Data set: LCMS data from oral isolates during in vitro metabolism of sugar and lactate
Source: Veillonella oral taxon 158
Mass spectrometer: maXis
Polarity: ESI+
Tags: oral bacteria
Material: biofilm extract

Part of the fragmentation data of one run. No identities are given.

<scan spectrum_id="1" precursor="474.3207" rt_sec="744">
<mz_array>108.0433 120.0778 134.0921 135.0042 164.1046 178.1207 206.1503 216.0629 220.1718 221.1747 236.1615 250.1785 251.1724 266.1703 303.2377 336.9299 351.2229 361.3047 362.3021 363.2668 401.1151 408.3080 461.4271 462.7019 463.8285 471.3332 472.3306 474.3154</mz_array>
<intensity_array>7 3 3 3 3 3 5 3 5 9 7 14 3 7 3 3 3 4 3 4 3 7 4 4 3 3 3 100</intensity_array>
</scan>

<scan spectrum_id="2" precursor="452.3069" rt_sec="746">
<mz_array>105.0667 134.9984 151.1276 161.0243 175.1477 184.0740 216.8857 221.1771 234.9404 241.1581 249.0688 249.1662 250.1756 294.0110 341.2177 357.2238 367.2798 391.1970 395.3765 408.3098 427.2810 435.3405 443.4333 449.6532 450.2947 450.3540 450.4173 452.3037</mz_array>
<intensity_array>3 3 2 3 2 4 3 3 3 2 2 2 2 2 3 2 2 2 3 2 2 3 2 2 4 3 3 100</intensity_array>
</scan>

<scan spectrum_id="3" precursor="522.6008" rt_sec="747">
<mz_array>98.9825 156.0753 174.0170 179.9928 180.1396 184.0741 184.8904 215.1860 240.2689 270.3139 271.3135 272.3307 301.8498 341.2325 381.3213 420.8470 440.3043 445.3549 449.8433 452.2863 465.4075 505.4090 509.1966 519.2604 519.3012 519.3647 520.4719 522.5961</mz_array>
<intensity_array>3 2 2 4 3 2 2 2 2 4 2 2 2 2 2 2 3 3 3 2 2 2 2 2 2 2 2 100</intensity_array>
</scan>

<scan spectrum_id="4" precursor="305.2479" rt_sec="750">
<mz_array>139.1142 173.1308 204.8448 243.2085 284.2118 286.9056 290.1068 290.2186 303.2280 303.3039 305.2451</mz_array>
<intensity_array>6 6 11 10 13 6 5 8 11 8 100</intensity_array>
</scan>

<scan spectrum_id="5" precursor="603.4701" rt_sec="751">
<mz_array>131.0860 136.0609 149.1257 163.8322 184.0713 195.1080 248.1841 258.2798 261.1117 301.1070 301.2106 320.1524 321.2116 321.2948 322.2163 337.1861 339.2218 340.2218 341.9535 342.7194 355.2291 357.2324 445.2753 453.3621 557.2728 563.4301 600.3864 603.4612</mz_array>
<intensity_array>11 9 9 9 8 10 13 9 11 8 9 11 100 11 21 12 91 35 8 12 9 16 8 9 11 12 10 40</intensity_array>
</scan>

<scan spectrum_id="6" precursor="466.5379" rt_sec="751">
<mz_array>107.9669 122.1059 137.1308 141.1615 145.1043 151.0763 153.1307 197.0420 241.1613 251.0785 256.0872 285.1823 291.1046 297.1727 310.1527 321.2068 327.1465 336.1746 339.2226 340.2197 357.2339 361.2257 400.2790 401.1834 405.2916 407.3304 427.3142 466.5343</mz_array>
<intensity_array>10 12 12 12 9 12 9 10 14 11 12 12 11 21 11 20 10 14 35 11 11 12 10 10 10 18 22 100</intensity_array>
</scan>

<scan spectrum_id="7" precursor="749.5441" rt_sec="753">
<mz_array>123.1173 133.1033 164.0088 173.0770 179.1820 184.0741 185.0826 210.1885 234.2303 263.1964 328.1948 365.1358 416.1244 419.2481 425.1324 466.3225 471.3037 479.2434 605.5388 611.5358 649.3235 745.4374 746.5137 746.6152 747.0085 747.5612 747.6093 749.5349</mz_array>
<intensity_array>4 3 6 4 4 16 6 4 4 3 3 3 3 3 4 3 4 3 3 5 3 4 3 3 3 6 4 100</intensity_array>
</scan>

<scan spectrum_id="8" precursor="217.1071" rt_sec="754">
<mz_array>135.1011 159.0933 170.0937 173.1388 184.1444 193.1532 195.2499 196.1017 215.1536 217.1053</mz_array>
<intensity_array>2 5 2 4 5 6 6 4 3 100</intensity_array>
</scan>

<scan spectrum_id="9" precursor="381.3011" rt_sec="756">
<mz_array>105.0685 130.9986 133.0024 153.0199 164.1099 169.0311 174.9883 181.0196 184.9893 204.1419 211.0811 219.0690 264.2744 271.9336 304.3134 307.1194 321.2128 322.2194 324.1227 333.3199 336.1761 339.1788 340.7549 343.2207 349.1824 360.1863 379.3343 381.2966</mz_array>
<intensity_array>3 3 3 3 3 3 3 3 3 3 3 3 3 3 3 3 3 3 2 3 3 3 4 3 2 2 4 100</intensity_array>
</scan>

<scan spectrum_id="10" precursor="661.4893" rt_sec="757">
<mz_array>132.9840 133.0620 173.0784 218.9246 246.0847 284.1279 293.2234 301.2105 306.2814 313.2738 315.1071 325.1768 340.2406 357.2001 359.2191 369.2697 409.2753 521.6622 577.1312 591.5150 599.3773 601.3375 603.2618 636.0696 658.4071 658.4531 658.9178 661.4843</mz_array>
<intensity_array>4 5 5 4 5 6 5 4 5 4 5 4 5 5 5 6 4 6 5 5 4 4 5 5 5 5 5 100</intensity_array>
</scan>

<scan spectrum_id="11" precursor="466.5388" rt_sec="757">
<mz_array>107.9648 130.9902 134.9974 160.0787 173.0732 205.0470 214.0257 221.1328 246.8502 265.0529 276.0049 315.1565 318.1738 328.2200 332.3032 336.1671 339.2355 343.2759 352.1786 382.1728 383.2123 397.2308 425.2103 439.2860 448.3250 464.1633 464.3091 464.4420</mz_array>
<intensity_array>54 46 53 59 56 52 41 43 47 39 54 43 40 38 61 46 58 52 39 67 40 39 39 52 52 48 100 52</intensity_array>
</scan>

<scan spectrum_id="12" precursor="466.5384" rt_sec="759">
<mz_array>135.0032 192.9595 231.1973 242.2862 251.0736 260.9508 276.2298 330.9116 336.1708 344.2980 348.1194 354.1870 377.3831 379.2992 397.1197 406.2737 418.9221 425.1898 425.2226 425.3129 429.3487 463.3164 463.3441 464.1161 464.3463 464.5192 464.7379 466.5324</mz_array>
<intensity_array>10 15 11 24 8 7 7 6 10 15 8 7 9 7 10 8 11 9 6 12 8 17 12 6 23 9 9 100</intensity_array>
</scan>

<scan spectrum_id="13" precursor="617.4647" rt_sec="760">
<mz_array>131.9555 132.9862 133.0987 135.0043 149.9507 205.0442 229.9492 267.9403 282.9214 287.9447 291.9353 306.1490 313.1564 331.9547 333.0364 346.2468 351.9807 365.1357 396.9373 398.8984 477.9839 526.3544 540.0096 569.3977 580.4636 614.9070 615.3468 617.4605</mz_array>
<intensity_array>5 5 5 6 5 5 7 5 6 5 7 5 5 5 6 5 5 5 7 6 16 5 9 5 5 5 5 100</intensity_array>
</scan>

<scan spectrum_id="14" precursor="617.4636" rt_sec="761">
<mz_array>131.9644 151.0738 169.0957 184.8877 186.9718 201.9922 204.9815 208.0933 246.9471 265.1761 265.9414 290.9310 331.9604 354.9515 365.2841 393.9663 396.9413 411.9696 413.9765 415.9844 455.9887 477.9720 540.0078 557.3995 558.1749 567.3434 615.4994 617.4590</mz_array>
<intensity_array>8 11 9 8 9 8 9 8 8 8 8 8 15 10 8 16 8 8 14 8 10 10 14 8 11 9 13 100</intensity_array>
</scan>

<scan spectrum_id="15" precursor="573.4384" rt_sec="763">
<mz_array>105.0729 147.0792 213.0896 226.1686 237.1205 240.9636 249.8674 271.0875 299.2416 301.2106 308.3049 313.2094 328.2021 333.9561 336.9194 364.7101 370.9238 376.3401 412.3899 457.3286 510.8553 519.4012 543.4395 553.6868 554.0172 555.5031 571.4137 573.4304</mz_array>
<intensity_array>5 4 4 3 5 4 4 4 4 5 3 3 5 3 4 6 4 3 4 4 4 4 3 5 6 4 3 100</intensity_array>
</scan>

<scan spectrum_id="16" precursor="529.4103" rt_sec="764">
<mz_array>133.0850 150.1263 166.0866 200.9527 227.1303 232.1304 243.9415 259.2274 270.2591 283.2796 300.2787 302.2234 308.9027 313.2129 315.2273 315.2697 327.2329 343.3055 344.9557 349.2642 380.2728 403.2469 426.3274 526.4601 527.0667 527.5333 527.6110 529.4061</mz_array>
<intensity_array>9 8 7 7 6 7 6 7 7 8 6 6 6 6 6 6 9 8 12 8 8 6 8 7 7 6 9 100</intensity_array>
</scan>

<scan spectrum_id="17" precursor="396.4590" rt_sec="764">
<mz_array>107.9669 135.0020 151.1448 161.1279 191.0705 214.2532 226.2523 227.7726 227.9589 228.2682 237.1787 243.9353 251.2314 264.2759 265.2766 270.9761 273.1327 275.1922 287.2124 315.1672 345.2330 349.1749 349.2270 354.2957 368.3487 376.8421 394.3093 396.4558</mz_array>
<intensity_array>8 5 6 4 5 4 6 5 5 7 5 7 6 8 5 5 7 7 8 5 6 5 7 5 6 6 7 100</intensity_array>
</scan>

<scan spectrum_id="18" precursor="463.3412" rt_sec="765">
<mz_array>130.9948 173.0182 187.1488 194.9301 214.2474 226.9534 256.9606 320.1757 327.2257 331.1796 334.2289 380.8828 389.3022 403.3142 403.3947 404.3546 421.2840 424.2425 461.3122 461.3421 463.3375</mz_array>
<intensity_array>14 7 17 15 15 15 12 13 9 11 10 11 12 14 10 10 10 8 10 16 100</intensity_array>
</scan>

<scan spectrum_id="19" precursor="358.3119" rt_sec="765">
<mz_array>100.9585 126.0004 171.1152 184.0722 184.8878 250.2608 264.2695 265.2702 285.2798 305.2410 315.2238 319.2078 327.1718 336.2513 343.3055 356.2652 358.3086</mz_array>
<intensity_array>7 9 7 5 9 7 12 7 7 6 12 6 7 7 6 4 100</intensity_array>
</scan>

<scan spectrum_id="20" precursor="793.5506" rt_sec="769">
<mz_array>111.1141 138.0575 146.9826 184.0742 185.0744 187.0805 228.0671 297.8831 321.9262 430.9211 520.4989 542.4829 543.4951 544.4864 654.5264 666.4745 667.4855 667.7592 725.5516 726.5657 729.5208 730.4774 754.4949 761.9971 789.6368 790.5183 790.6235 791.6376</mz_array>
<intensity_array>13 14 23 79 13 16 13 16 13 13 15 74 30 18 14 48 46 13 100 21 15 14 13 14 15 14 45 16</intensity_array>
</scan>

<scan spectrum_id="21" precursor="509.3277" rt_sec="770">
<mz_array>136.0608 184.0713 193.1973 217.9216 226.9502 245.0149 262.1158 264.2758 284.2049 303.2413 346.8024 373.2614 375.3213 426.2121 434.3403 443.8861 449.3621 466.3438 471.3294 487.2711 487.3194 496.3539 499.4447 504.1524 506.8953 507.2583 507.3166 509.3220</mz_array>
<intensity_array>30 18 19 11 12 12 9 19 9 19 9 10 13 12 12 14 13 20 18 10 14 11 13 17 9 15 10 100</intensity_array>
</scan>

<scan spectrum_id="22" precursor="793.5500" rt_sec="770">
<mz_array>146.9822 158.9626 184.0753 186.0856 187.0345 277.9590 319.2574 320.8667 371.2570 542.4879 543.4935 561.5511 571.5175 595.4030 621.8998 666.4758 667.4859 668.4866 725.5513 725.6934 726.5546 727.5624 730.4755 789.5916 790.6190 791.6091 791.6180 793.5407</mz_array>
<intensity_array>48 15 100 14 14 13 14 13 13 74 47 13 13 13 12 32 20 12 96 13 28 16 15 20 22 14 15 32</intensity_array>
</scan>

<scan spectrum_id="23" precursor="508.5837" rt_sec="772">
<mz_array>150.1286 215.1161 226.9622 264.2660 265.2602 268.2962 270.3285 284.2820 323.9075 324.1833 328.1910 341.2360 343.2796 354.8876 367.2912 380.2725 381.1928 414.8139 441.2609 451.3300 465.3171 471.2430 479.9883 491.5283 500.2855 505.3774 506.3800 508.5805</mz_array>
<intensity_array>8 9 12 10 9 13 13 10 13 9 14 9 10 13 11 10 9 9 14 11 12 8 20 8 10 13 16 100</intensity_array>
</scan>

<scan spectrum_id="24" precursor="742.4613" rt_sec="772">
<mz_array>146.9777 158.9601 184.0725 269.9482 321.2838 330.9259 358.3037 433.2418 556.5048 601.5486 608.8811 626.4739 666.4835 672.2460 681.5022 683.1835 686.9521 697.5204 708.4617 708.9650 709.4639 709.9586 710.9843 711.4442 719.9579 739.5548 740.5423 742.4533</mz_array>
<intensity_array>9 10 46 9 9 8 9 10 12 9 10 9 9 9 12 14 9 11 92 100 37 21 10 13 8 12 29 11</intensity_array>
</scan>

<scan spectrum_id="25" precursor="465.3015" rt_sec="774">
<mz_array>135.0042 150.1310 200.9666 201.1218 214.2501 218.8686 226.9562 242.2874 243.9507 244.2803 255.0912 256.9572 257.9886 298.8869 313.1845 344.2905 405.8364 412.7089 433.3496 445.3548 447.3098 447.3393 449.4388 463.1517 463.2588 463.3352 463.3873 465.2978</mz_array>
<intensity_array>23 21 46 33 34 37 30 33 23 29 30 28 27 32 34 28 32 30 20 25 24 19 30 24 23 100 22 92</intensity_array>
</scan>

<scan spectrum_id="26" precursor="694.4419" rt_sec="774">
<mz_array>111.1141 139.1094 164.0027 184.0821 283.3098 285.0711 300.2854 302.1817 311.2927 337.2735 342.2293 489.8840 521.2302 553.1973 560.9476 622.0364 626.7878 626.9025 664.4328 664.9352 665.4316 665.5857 665.9194 690.4272 690.6573 691.5081 692.2905 692.5485</mz_array>
<intensity_array>10 10 9 17 9 9 8 9 45 10 9 9 10 9 10 9 10 10 100 32 10 11 9 9 9 14 14 10</intensity_array>
</scan>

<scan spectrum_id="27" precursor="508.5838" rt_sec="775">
<mz_array>124.9970 243.9476 268.9583 278.2245 288.9721 293.1823 303.1546 358.3000 359.0764 370.9081 373.2960 379.8070 381.3211 382.3011 383.3290 387.1606 422.1583 441.8130 442.8091 443.3537 449.2481 465.3343 467.3628 484.1789 492.4686 505.3282 506.3129 508.5800</mz_array>
<intensity_array>10 9 10 7 8 8 11 7 7 9 11 8 10 12 12 12 8 16 9 12 10 7 15 6 9 7 16 100</intensity_array>
</scan>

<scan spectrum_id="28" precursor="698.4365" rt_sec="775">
<mz_array>129.9868 173.0832 184.0756 296.1754 307.3065 311.2997 341.2625 367.8377 423.2984 430.9267 467.3387 529.3972 561.5347 572.9149 664.4440 664.7268 664.9468 665.1464 665.4436 665.9459 666.4488 667.5078 671.4861 675.4319 694.4811 696.4905 696.6566 698.4383</mz_array>
<intensity_array>4 4 21 4 4 24 4 4 4 4 4 5 24 4 100 4 64 5 32 12 8 4 4 4 5 4 4 10</intensity_array>
</scan>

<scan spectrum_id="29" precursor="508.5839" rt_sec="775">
<mz_array>113.1005 114.8789 135.0014 163.9564 242.2968 243.9401 256.2655 256.3165 265.2766 282.1556 286.9495 325.1773 354.2738 368.7735 370.9014 381.3221 437.2957 440.2555 442.8776 461.0443 464.5335 471.2836 478.3304 484.9693 486.0436 491.3229 505.4331 508.5846</mz_array>
<intensity_array>13 10 8 10 10 10 8 10 7 11 12 6 7 11 8 11 7 10 11 8 6 6 11 5 8 8 8 100</intensity_array>
</scan>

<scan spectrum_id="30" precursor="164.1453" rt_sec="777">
<mz_array>106.0697 107.0765 119.0760 120.0844 121.0815 133.0820 134.1004 135.1075 136.1140 137.0229 138.0966 146.1003 147.0905 148.1147 149.0644 149.0887 149.1229 151.1345 151.1761 162.1320 164.1478</mz_array>
<intensity_array>6 5 7 5 5 4 33 39 11 4 4 4 5 7 4 3 23 4 4 4 100</intensity_array>
</scan>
